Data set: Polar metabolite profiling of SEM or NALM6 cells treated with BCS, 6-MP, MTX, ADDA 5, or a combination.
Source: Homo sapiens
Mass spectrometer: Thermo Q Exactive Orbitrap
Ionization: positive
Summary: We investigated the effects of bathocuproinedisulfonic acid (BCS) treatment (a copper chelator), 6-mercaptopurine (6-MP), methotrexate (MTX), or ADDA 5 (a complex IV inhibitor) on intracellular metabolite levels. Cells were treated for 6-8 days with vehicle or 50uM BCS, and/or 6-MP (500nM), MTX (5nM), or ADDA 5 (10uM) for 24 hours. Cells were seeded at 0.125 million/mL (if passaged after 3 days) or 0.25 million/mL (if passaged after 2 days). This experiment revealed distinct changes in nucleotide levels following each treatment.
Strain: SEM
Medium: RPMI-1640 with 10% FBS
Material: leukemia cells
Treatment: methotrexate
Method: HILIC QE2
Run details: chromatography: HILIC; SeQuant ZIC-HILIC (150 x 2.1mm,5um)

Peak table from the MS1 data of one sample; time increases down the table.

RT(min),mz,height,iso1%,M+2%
9.79,420.318,1.9e5,-,-
9.79,126.003,1.8e5,-,-
9.79,141.018,1.6e5,-,-
9.79,239.148,1.5e5,-,-
9.82,184.141,8.4e5,-,-
9.82,184.099,4.5e5,-,-
9.82,166.026,4.4e5,-,-
9.82,345.105,1.7e5,-,-
9.84,116.034,7.0e5,-,-
9.84,237.108,3.2e5,-,-
9.84,871.198,2.4e5,-,-
9.84,92.046,2.1e5,-,-
9.84,76.458,1.6e5,-,-
9.87,139.055,1.2e6,-,-
9.87,691.137,8.6e5,-,-
9.87,710.116,6.7e5,33,-
9.87,74.024,4.7e5,-,-
9.87,355.067,1.9e5,-,-
9.87,164.081,1.4e5,-,-
9.87,304.102,1.3e5,-,-
9.89,530.055,2.5e5,-,-
9.89,164.067,2.5e5,-,-
9.89,157.061,2.4e5,-,-
9.89,380.167,1.7e5,-,-
9.89,311.051,1.7e5,-,-
9.89,229.081,1.6e5,-,-
9.92,437.092,5.7e5,-,-
9.92,560.078,2.9e5,-,-
9.92,184.048,2.7e5,-,-
9.92,72.081,2.2e5,-,-
9.92,84.043,1.5e5,-,-
9.94,527.051,1.5e6,28,10
9.94,306.075,1.2e6,-,-
9.94,981.141,4.5e5,-,-
9.94,454.118,3.8e5,-,-
9.94,272.999,3.5e5,-,-
9.94,660.146,3.4e5,-,-
9.94,461.064,3.4e5,-,-
9.94,376.026,3.3e5,-,-
9.94,159.113,2.4e5,-,-
9.94,176.103,2.3e5,-,-
9.94,197.092,2.2e5,-,-
9.94,188.103,2.2e5,-,-
9.94,243.061,1.8e5,-,-
9.94,616.170,1.7e5,-,-
9.94,309.079,1.7e5,-,-
9.96,261.071,1.1e6,16,-
9.96,180.066,6.1e5,-,-
9.96,413.064,4.5e5,-,-
9.96,315.079,4.2e5,-,-
9.96,348.075,2.0e5,-,-
9.96,355.011,1.9e5,-,-
9.96,340.989,1.8e5,-,-
9.96,461.077,1.7e5,-,-
9.96,126.266,1.4e5,-,-
9.96,357.008,1.3e5,-,-
9.99,398.082,2.9e5,-,-
9.99,382.145,2.2e5,-,-
9.99,336.139,2.1e5,-,-
9.99,155.081,2.1e5,-,-
9.99,401.070,2.1e5,-,-
9.99,433.091,2.0e5,-,-
9.99,274.103,1.7e5,-,-
9.99,328.124,1.5e5,-,-
9.99,163.112,1.5e5,-,-
10.01,216.087,7.2e5,-,-
10.01,397.069,6.3e5,-,-
10.01,431.075,3.3e5,-,-
10.01,584.145,2.6e5,-,-
10.01,441.059,2.1e5,-,-
10.01,271.103,1.6e5,-,-
10.01,164.085,1.5e5,-,-
10.01,295.102,1.5e5,-,-
10.04,173.021,9.8e5,-,-
10.04,98.984,9.5e5,-,-
10.04,448.047,7.1e5,20,-
10.04,499.062,7.0e5,21,-
10.04,602.156,4.1e5,45,-
10.04,292.113,3.7e5,-,-
10.04,279.082,3.3e5,-,-
10.04,277.055,2.5e5,-,-
10.04,150.055,1.6e5,-,-
10.04,230.027,1.5e5,-,-
10.04,212.165,1.4e5,-,-
10.06,214.071,8.5e5,-,-
10.06,277.150,3.4e5,-,-
10.06,379.059,3.3e5,-,-
10.06,953.152,2.8e5,-,-
10.06,489.114,2.3e5,-,-
10.06,172.133,1.4e5,-,-
10.06,161.096,1.3e5,-,-
10.09,280.102,4.9e5,-,-
10.09,162.055,3.6e5,-,-
10.09,72.044,3.1e5,-,-
10.09,187.024,2.1e5,-,-
10.09,263.076,1.8e5,-,-
10.09,195.003,1.5e5,-,-
10.09,369.053,1.4e5,-,-
10.09,335.058,1.3e5,-,-
10.11,238.092,2.8e5,-,-
